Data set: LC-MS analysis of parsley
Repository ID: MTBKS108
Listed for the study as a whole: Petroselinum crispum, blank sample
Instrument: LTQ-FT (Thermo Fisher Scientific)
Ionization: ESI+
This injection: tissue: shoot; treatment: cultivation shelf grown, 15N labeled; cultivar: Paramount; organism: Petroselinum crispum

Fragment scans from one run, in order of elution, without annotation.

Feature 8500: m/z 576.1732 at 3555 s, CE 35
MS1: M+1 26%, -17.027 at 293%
558.881 1.000
395.108 0.836
559.522 0.670
396.261 0.372
443.057 0.290
567.498 0.251
541.168 0.205
393.299 0.164
547.332 0.147
532.065 0.134
566.797 0.134
531.151 0.120
377.228 0.115
495.339 0.113
316.066 0.109
488.727 0.106
271.215 0.106
555.242 0.092

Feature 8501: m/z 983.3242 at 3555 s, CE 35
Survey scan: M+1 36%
519.162 1.000
735.398 0.438
966.406 0.246
571.234 0.173
736.217 0.173
561.209 0.155
386.320 0.146
418.441 0.137
583.223 0.128
952.459 0.128
511.246 0.119
531.088 0.119
819.276 0.100
544.293 0.091
520.395 0.083
795.324 0.082

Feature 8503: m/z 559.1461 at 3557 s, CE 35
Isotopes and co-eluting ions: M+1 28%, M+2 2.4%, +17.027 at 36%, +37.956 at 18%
541.356 1.000
395.134 0.435
540.506 0.297
523.444 0.205
259.248 0.167
550.373 0.145
302.178 0.145
393.155 0.119
242.724 0.103
379.184 0.095
511.853 0.094
378.058 0.081
265.122 0.081
528.301 0.081
545.361 0.077
262.986 0.077
448.497 0.073
485.111 0.069

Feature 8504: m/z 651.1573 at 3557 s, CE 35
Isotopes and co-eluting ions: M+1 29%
271.089 1.000
519.183 0.684
618.182 0.112
521.321 0.080
565.102 0.055
433.134 0.052

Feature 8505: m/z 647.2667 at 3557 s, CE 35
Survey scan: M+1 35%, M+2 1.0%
525.316 1.000
524.579 0.156
481.379 0.047
615.434 0.040

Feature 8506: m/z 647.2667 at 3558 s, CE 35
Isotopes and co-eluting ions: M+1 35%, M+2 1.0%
617.318 1.000
526.289 0.398
525.300 0.353
527.376 0.274
631.210 0.205
616.651 0.156
495.360 0.078
524.593 0.049
493.270 0.045
605.302 0.045

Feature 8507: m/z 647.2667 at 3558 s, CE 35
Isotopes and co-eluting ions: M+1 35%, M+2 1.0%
525.321 1.000
526.293 0.879
616.390 0.121
524.530 0.096
481.354 0.081
615.209 0.067
630.326 0.048
482.399 0.048

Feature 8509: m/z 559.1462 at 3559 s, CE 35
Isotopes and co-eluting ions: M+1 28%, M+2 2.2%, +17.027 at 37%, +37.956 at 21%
540.717 1.000
541.369 0.813
394.989 0.767
513.234 0.407
311.296 0.281
431.507 0.215
393.110 0.208
544.618 0.208
485.452 0.192
353.279 0.183
377.890 0.160
549.656 0.145
273.193 0.144
531.720 0.136
483.497 0.130
477.328 0.120
532.922 0.120
550.716 0.115

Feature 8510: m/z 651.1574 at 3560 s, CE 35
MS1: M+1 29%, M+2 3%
271.099 1.000
519.148 0.661
618.194 0.088
565.160 0.057
433.122 0.049
521.408 0.041

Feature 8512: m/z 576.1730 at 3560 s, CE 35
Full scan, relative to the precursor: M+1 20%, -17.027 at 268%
395.035 1.000
558.586 0.695
557.250 0.520
557.958 0.125
549.900 0.124
358.812 0.092
539.429 0.091
567.094 0.072
520.136 0.071
255.225 0.069
455.421 0.065
439.449 0.065
559.355 0.065
471.724 0.062
531.521 0.059
270.944 0.055
447.303 0.055
501.717 0.055

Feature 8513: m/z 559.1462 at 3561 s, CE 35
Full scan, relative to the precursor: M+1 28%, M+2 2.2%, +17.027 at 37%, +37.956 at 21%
541.363 1.000
542.434 0.345
528.468 0.152
460.326 0.127
473.672 0.123
478.365 0.114
412.061 0.106
444.897 0.105
413.052 0.101
523.493 0.101
550.059 0.089
347.164 0.088
507.699 0.080
485.442 0.076
430.892 0.072
363.319 0.068
383.144 0.068
327.322 0.067

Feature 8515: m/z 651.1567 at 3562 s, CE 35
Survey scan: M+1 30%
271.096 1.000
519.153 0.643
618.285 0.067
565.190 0.063
433.169 0.055

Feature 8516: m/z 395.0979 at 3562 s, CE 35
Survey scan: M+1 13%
146.936 1.000
231.075 0.143
377.410 0.110
291.171 0.094
376.783 0.068
126.971 0.049

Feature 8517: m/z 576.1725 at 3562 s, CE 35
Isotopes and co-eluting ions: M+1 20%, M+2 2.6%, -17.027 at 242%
395.096 1.000
557.369 0.646
558.323 0.432
531.284 0.208
550.607 0.107
446.948 0.097
560.420 0.094
327.241 0.089
529.989 0.069
566.232 0.063
247.023 0.057
255.145 0.057
562.239 0.055
554.489 0.051
362.184 0.050
507.877 0.050
277.178 0.044
546.286 0.044

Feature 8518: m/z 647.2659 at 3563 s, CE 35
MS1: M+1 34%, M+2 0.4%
525.261 1.000
526.304 0.882
481.344 0.073
616.282 0.064
615.321 0.048

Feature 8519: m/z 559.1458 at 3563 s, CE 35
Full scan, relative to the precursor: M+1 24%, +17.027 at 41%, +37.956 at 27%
542.262 1.000
541.441 0.714
393.101 0.260
383.262 0.212
385.192 0.212
523.329 0.194
515.460 0.152
491.561 0.146
543.304 0.140
462.440 0.134
551.307 0.123
513.927 0.116
379.169 0.110
404.993 0.109
495.763 0.103
371.990 0.097
524.649 0.097
311.274 0.097

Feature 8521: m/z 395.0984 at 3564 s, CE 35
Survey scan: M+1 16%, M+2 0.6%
146.906 1.000
377.298 0.161
231.061 0.115
291.178 0.105
165.039 0.062
119.021 0.045
376.418 0.040

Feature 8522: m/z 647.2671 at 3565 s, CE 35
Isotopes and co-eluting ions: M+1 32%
526.295 1.000
525.250 0.876
616.369 0.082
481.305 0.057
615.365 0.046

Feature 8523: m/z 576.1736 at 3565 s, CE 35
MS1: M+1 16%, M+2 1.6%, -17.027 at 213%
395.074 1.000
558.233 0.565
557.456 0.402
567.267 0.161
531.438 0.143
558.890 0.118
553.113 0.106
545.567 0.095
543.646 0.077
554.156 0.069
440.969 0.063
489.409 0.061
257.208 0.053
449.334 0.045
491.447 0.042

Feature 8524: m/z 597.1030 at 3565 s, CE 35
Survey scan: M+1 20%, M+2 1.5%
553.176 1.000
433.167 0.940
578.275 0.282
579.585 0.256
301.176 0.192
302.202 0.128
561.032 0.127
389.038 0.112
461.310 0.094
511.163 0.082
435.341 0.075
554.364 0.071
537.342 0.066
569.575 0.058
478.985 0.053
551.429 0.052
337.125 0.041
477.564 0.040

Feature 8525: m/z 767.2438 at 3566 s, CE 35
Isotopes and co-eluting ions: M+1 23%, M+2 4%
749.056 1.000
633.254 0.865
550.173 0.318
302.214 0.310
561.357 0.301
301.220 0.288
629.112 0.284
730.620 0.282
519.298 0.238
381.326 0.227
731.386 0.158
680.461 0.149
611.212 0.136
640.297 0.136
605.488 0.114
468.971 0.106
723.020 0.106
414.027 0.098

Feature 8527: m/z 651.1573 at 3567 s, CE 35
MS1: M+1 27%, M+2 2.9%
271.092 1.000
519.147 0.602
520.154 0.330
272.139 0.295
565.181 0.056
433.116 0.054

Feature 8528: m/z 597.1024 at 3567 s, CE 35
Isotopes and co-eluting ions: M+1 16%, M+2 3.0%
553.230 1.000
433.173 0.832
579.379 0.326
578.320 0.145
389.128 0.112
450.907 0.074
302.272 0.060
537.466 0.056
502.787 0.046
461.119 0.044
498.534 0.043

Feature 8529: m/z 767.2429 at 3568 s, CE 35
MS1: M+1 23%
633.389 1.000
301.208 0.419
749.296 0.363
632.490 0.316
748.657 0.306
575.096 0.294
302.162 0.286
730.844 0.262
519.279 0.230
549.344 0.199
543.396 0.182
550.468 0.182
635.324 0.164
695.213 0.164
585.405 0.143
271.338 0.135
591.202 0.134
735.406 0.117

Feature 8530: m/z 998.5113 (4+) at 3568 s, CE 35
1079.370 1.000
914.272 0.657
917.116 0.459
1215.005 0.372
1371.522 0.371
1128.832 0.367
1215.786 0.344
867.039 0.331
1186.283 0.292
1214.046 0.279
1078.446 0.254
915.049 0.207
915.977 0.201
1129.701 0.196
1370.609 0.190
1185.474 0.170
781.377 0.167
917.964 0.159

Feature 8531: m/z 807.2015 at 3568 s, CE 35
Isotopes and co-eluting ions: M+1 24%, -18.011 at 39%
271.153 1.000
788.677 0.960
519.170 0.941
771.203 0.300
789.344 0.287
763.506 0.267
717.414 0.255
506.663 0.243
577.182 0.233
541.098 0.201
762.490 0.176
332.812 0.176
520.305 0.175
368.099 0.127
655.680 0.125
747.427 0.125
482.405 0.125
749.346 0.125

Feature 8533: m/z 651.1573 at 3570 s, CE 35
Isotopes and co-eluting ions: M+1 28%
271.105 1.000
519.174 0.594
520.134 0.251
272.101 0.224
565.247 0.054
433.084 0.044

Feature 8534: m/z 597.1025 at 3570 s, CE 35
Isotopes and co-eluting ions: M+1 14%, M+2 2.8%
553.107 1.000
433.125 0.963
578.402 0.408
579.406 0.386
511.136 0.276
560.434 0.203
389.080 0.168
587.459 0.145
461.194 0.135
300.980 0.121
525.381 0.094
561.437 0.083
550.915 0.073
451.044 0.048
510.042 0.048
435.157 0.044
515.253 0.040

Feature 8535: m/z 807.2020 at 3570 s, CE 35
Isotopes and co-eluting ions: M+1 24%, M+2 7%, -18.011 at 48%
271.047 1.000
789.159 0.685
519.097 0.398
756.195 0.334
520.081 0.312
756.805 0.308
794.688 0.232
595.194 0.193
788.437 0.163
775.302 0.162
505.322 0.151
786.849 0.126
652.320 0.124
773.962 0.108
673.505 0.103
700.537 0.081
675.683 0.076
797.032 0.075

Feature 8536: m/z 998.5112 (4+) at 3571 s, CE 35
1128.863 1.000
1078.787 0.890
1215.379 0.768
1129.887 0.525
1370.879 0.437
914.821 0.380
1371.808 0.366
916.864 0.334
1214.305 0.331
914.146 0.324
810.296 0.318
867.280 0.244
1248.426 0.239
918.142 0.229
866.612 0.229
1249.540 0.217
1185.917 0.190
1079.703 0.172

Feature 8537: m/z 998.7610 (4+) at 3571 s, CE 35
1215.260 1.000
1078.884 0.875
1129.299 0.817
1079.854 0.675
914.883 0.566
1371.098 0.399
917.334 0.361
916.629 0.342
867.108 0.334
1130.459 0.243
810.007 0.243
1372.091 0.239
1186.494 0.236
1216.222 0.219
1128.445 0.199
918.023 0.187
1248.582 0.182
781.205 0.168

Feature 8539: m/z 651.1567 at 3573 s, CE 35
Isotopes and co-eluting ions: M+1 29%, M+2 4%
271.082 1.000
519.146 0.591
520.141 0.331
272.074 0.287
565.129 0.060
433.121 0.048

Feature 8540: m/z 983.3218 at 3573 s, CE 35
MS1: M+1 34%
519.135 1.000
735.358 0.128
965.097 0.097
403.164 0.064
717.330 0.055
633.033 0.048
762.318 0.046
819.267 0.044
321.240 0.042

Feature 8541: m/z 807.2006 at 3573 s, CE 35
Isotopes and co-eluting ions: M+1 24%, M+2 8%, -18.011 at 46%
519.185 1.000
271.166 0.936
789.155 0.893
520.161 0.368
594.957 0.305
425.165 0.276
577.126 0.270
696.801 0.220
760.290 0.213
631.010 0.205
789.920 0.185
687.996 0.177
771.213 0.177
747.180 0.157
541.206 0.149
655.073 0.143
788.265 0.142
693.090 0.135

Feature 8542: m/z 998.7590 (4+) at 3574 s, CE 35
1079.754 1.000
1078.839 0.858
1215.444 0.835
917.295 0.813
1129.028 0.769
914.877 0.613
1371.577 0.540
1129.874 0.475
1214.768 0.395
914.199 0.375
1249.635 0.345
1186.851 0.273
781.286 0.270
1216.264 0.240
1370.637 0.201
867.367 0.195
810.231 0.183
1185.920 0.180

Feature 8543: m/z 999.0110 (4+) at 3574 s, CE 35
1079.861 1.000
1215.402 0.811
1079.012 0.484
915.189 0.483
1129.451 0.417
917.389 0.412
1371.217 0.360
1372.015 0.324
914.473 0.267
918.094 0.250
1249.525 0.245
1130.206 0.241
1186.533 0.220
867.635 0.212
781.504 0.209
1216.405 0.207
916.767 0.175
810.330 0.142

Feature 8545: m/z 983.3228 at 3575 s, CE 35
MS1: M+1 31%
519.180 1.000
735.345 0.285
965.499 0.079
964.720 0.075
385.403 0.064
819.636 0.055
543.081 0.052
721.319 0.048
432.980 0.041

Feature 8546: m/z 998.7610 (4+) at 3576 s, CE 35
1215.427 1.000
914.698 0.971
1079.808 0.928
1079.035 0.886
1129.451 0.848
917.178 0.754
1371.006 0.386
1214.468 0.352
810.280 0.289
1128.564 0.289
1130.430 0.279
1249.559 0.268
866.765 0.220
1371.658 0.220
1186.688 0.210
781.190 0.203
1185.745 0.190
867.628 0.171

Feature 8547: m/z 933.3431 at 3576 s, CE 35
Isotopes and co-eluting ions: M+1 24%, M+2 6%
519.185 1.000
685.438 0.365
271.085 0.270
915.393 0.136
914.515 0.049

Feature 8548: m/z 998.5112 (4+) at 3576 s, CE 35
1129.020 1.000
914.542 0.922
1078.937 0.847
1215.133 0.722
916.785 0.642
1079.695 0.473
1185.746 0.348
1214.262 0.309
1370.841 0.308
1215.876 0.300
1129.882 0.295
1371.554 0.256
1081.137 0.237
917.621 0.183
866.742 0.181
1250.615 0.165
1186.825 0.150
1249.548 0.146

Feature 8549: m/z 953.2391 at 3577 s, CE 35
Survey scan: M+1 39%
796.292 1.000
394.857 0.220
634.269 0.212
935.829 0.203
615.455 0.202
777.058 0.175
642.421 0.156
271.234 0.153
519.135 0.147
587.427 0.138
723.368 0.138
934.527 0.129
527.059 0.123
581.311 0.119
916.169 0.119
903.273 0.119
757.597 0.113
924.518 0.110

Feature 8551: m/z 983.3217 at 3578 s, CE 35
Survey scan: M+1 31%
519.187 1.000
735.266 0.191
403.048 0.092
571.610 0.051

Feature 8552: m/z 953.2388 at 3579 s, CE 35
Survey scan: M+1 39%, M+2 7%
796.099 1.000
935.486 0.330
669.234 0.294
917.241 0.245
791.322 0.212
771.296 0.186
908.289 0.183
761.042 0.174
642.686 0.172
933.703 0.171
611.539 0.159
886.497 0.147
395.068 0.147
703.263 0.147
778.536 0.146
909.526 0.146
934.615 0.146
559.328 0.146

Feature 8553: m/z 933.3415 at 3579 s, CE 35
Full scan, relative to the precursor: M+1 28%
519.231 1.000
271.150 0.405
685.401 0.215
667.194 0.155
915.137 0.073
671.318 0.047
889.389 0.040

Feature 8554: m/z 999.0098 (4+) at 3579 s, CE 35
1079.825 1.000
1215.837 0.898
1078.958 0.703
914.766 0.623
1129.875 0.603
917.302 0.502
1129.186 0.392
1372.023 0.366
1215.020 0.297
867.249 0.280
1186.206 0.258
915.452 0.247
1249.522 0.217
1371.167 0.208
1080.867 0.180
1187.040 0.164
868.076 0.152
918.051 0.152

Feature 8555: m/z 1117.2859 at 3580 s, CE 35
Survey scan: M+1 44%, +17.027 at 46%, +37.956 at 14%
1098.848 1.000
1098.209 0.840
1045.314 0.746
705.051 0.731
1035.491 0.695
878.226 0.365

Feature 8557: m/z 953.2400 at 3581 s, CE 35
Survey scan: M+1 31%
935.270 1.000
796.240 0.453
771.386 0.452
543.410 0.362
789.357 0.294
679.948 0.271
359.159 0.249
607.307 0.249
800.411 0.226
805.899 0.226
480.126 0.226
391.395 0.180

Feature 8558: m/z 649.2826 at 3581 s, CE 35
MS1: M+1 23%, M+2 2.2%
617.210 1.000
525.298 0.095

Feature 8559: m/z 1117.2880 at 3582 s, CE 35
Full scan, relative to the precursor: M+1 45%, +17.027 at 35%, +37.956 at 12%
935.573 1.000
617.325 0.833
981.363 0.832
648.860 0.667
316.309 0.499

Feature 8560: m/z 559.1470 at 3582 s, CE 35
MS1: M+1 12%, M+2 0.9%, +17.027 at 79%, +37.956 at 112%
541.329 1.000
540.478 0.552
478.421 0.508
523.036 0.205
513.224 0.197
549.896 0.190
543.683 0.184
390.467 0.183
513.962 0.169
273.131 0.169
498.390 0.169
475.757 0.141
368.186 0.127
397.127 0.120
484.171 0.120
532.292 0.120
311.139 0.113
531.469 0.105

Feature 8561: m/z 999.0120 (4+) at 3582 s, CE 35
1079.585 1.000
914.858 0.896
1129.413 0.827
1215.408 0.786
1078.859 0.623
917.511 0.615
1371.518 0.421
867.201 0.418
1130.150 0.311
1216.298 0.261
1249.614 0.254
1080.378 0.184
1186.909 0.179
1185.933 0.171
781.152 0.152
1128.720 0.138
867.920 0.127
810.245 0.121

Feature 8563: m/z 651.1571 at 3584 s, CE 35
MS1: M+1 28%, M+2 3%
618.232 1.000
271.086 0.939
519.167 0.603
619.372 0.121
565.174 0.062
526.239 0.058
433.219 0.049

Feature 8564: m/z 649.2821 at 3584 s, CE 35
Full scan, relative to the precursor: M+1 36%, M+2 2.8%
617.301 1.000
616.554 0.187
525.296 0.080
493.308 0.045

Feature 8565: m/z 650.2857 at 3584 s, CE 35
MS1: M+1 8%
617.271 1.000
618.290 0.475
525.233 0.073

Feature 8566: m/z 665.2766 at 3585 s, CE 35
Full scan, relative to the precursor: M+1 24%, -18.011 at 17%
633.179 1.000
541.312 0.378
647.164 0.336
511.398 0.132
499.210 0.084
615.332 0.072
540.369 0.057
327.215 0.052
589.369 0.052

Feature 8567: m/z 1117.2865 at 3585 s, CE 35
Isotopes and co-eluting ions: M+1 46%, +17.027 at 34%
617.206 1.000
951.735 0.723
968.298 0.667
809.282 0.558
936.296 0.554
1081.557 0.389

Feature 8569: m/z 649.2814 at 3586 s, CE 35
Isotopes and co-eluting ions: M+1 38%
617.304 1.000
616.561 0.211
525.329 0.071
493.260 0.051

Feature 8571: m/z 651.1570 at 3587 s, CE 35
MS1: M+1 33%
618.236 1.000
271.117 0.188
519.209 0.124
619.228 0.060
526.250 0.055

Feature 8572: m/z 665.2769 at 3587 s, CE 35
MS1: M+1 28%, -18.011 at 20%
633.313 1.000
541.186 0.603
632.681 0.323
647.314 0.322
511.397 0.142
499.153 0.133
589.228 0.095
615.338 0.092
646.391 0.089
327.226 0.074
614.695 0.061
525.314 0.053
359.117 0.047
637.267 0.042

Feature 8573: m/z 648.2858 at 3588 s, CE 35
616.312 1.000
615.489 0.193
525.286 0.086
524.293 0.065

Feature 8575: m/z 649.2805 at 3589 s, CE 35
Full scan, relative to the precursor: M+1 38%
617.309 1.000
525.287 0.074
618.269 0.065

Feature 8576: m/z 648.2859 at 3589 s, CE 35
616.313 1.000
615.527 0.165
524.181 0.067
525.279 0.059

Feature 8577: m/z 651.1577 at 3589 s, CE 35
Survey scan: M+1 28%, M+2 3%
618.259 1.000
271.118 0.064
526.291 0.055
519.285 0.040

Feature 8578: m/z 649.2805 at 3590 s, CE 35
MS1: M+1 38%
619.295 1.000
271.102 0.779
519.234 0.523
618.333 0.378
617.488 0.068
527.231 0.061
565.234 0.046
526.286 0.046

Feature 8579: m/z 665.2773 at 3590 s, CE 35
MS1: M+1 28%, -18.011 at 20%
633.291 1.000
541.150 0.290
647.401 0.286
632.599 0.192
511.261 0.163
615.323 0.136
499.167 0.117
589.305 0.095
527.294 0.077
467.170 0.073
327.233 0.070
646.591 0.059
525.345 0.045

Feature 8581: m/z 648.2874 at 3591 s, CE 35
616.216 1.000
524.247 0.065

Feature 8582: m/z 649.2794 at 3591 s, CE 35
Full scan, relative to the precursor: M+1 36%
619.268 1.000
271.106 0.363
519.171 0.213
527.270 0.053

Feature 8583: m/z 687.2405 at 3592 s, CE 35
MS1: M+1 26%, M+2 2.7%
655.305 1.000
654.547 0.167

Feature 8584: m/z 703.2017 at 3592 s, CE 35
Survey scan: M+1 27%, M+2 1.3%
671.234 1.000
579.196 0.412
670.208 0.313
578.367 0.213
547.217 0.130
537.224 0.062
549.219 0.061
580.227 0.054
546.296 0.051
548.174 0.043

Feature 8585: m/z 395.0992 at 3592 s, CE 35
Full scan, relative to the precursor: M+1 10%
146.994 1.000
377.324 0.220
291.159 0.121
376.322 0.086
118.919 0.054
253.170 0.045

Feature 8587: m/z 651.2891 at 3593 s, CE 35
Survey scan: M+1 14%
619.333 1.000
271.114 0.253
618.725 0.207
519.246 0.160
527.238 0.054

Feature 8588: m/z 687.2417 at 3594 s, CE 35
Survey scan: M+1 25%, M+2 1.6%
655.324 1.000
654.496 0.131

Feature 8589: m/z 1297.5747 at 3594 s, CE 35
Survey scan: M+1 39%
649.251 1.000
648.214 0.692
617.424 0.238
616.404 0.222
493.230 0.129
650.262 0.067
452.208 0.061
451.375 0.044
478.361 0.043
445.401 0.043

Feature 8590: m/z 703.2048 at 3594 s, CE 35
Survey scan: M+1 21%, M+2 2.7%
671.234 1.000
579.171 0.529
670.178 0.359
578.166 0.166
547.209 0.143
580.193 0.103
537.111 0.081
549.266 0.064
548.270 0.051
577.327 0.048
546.330 0.046
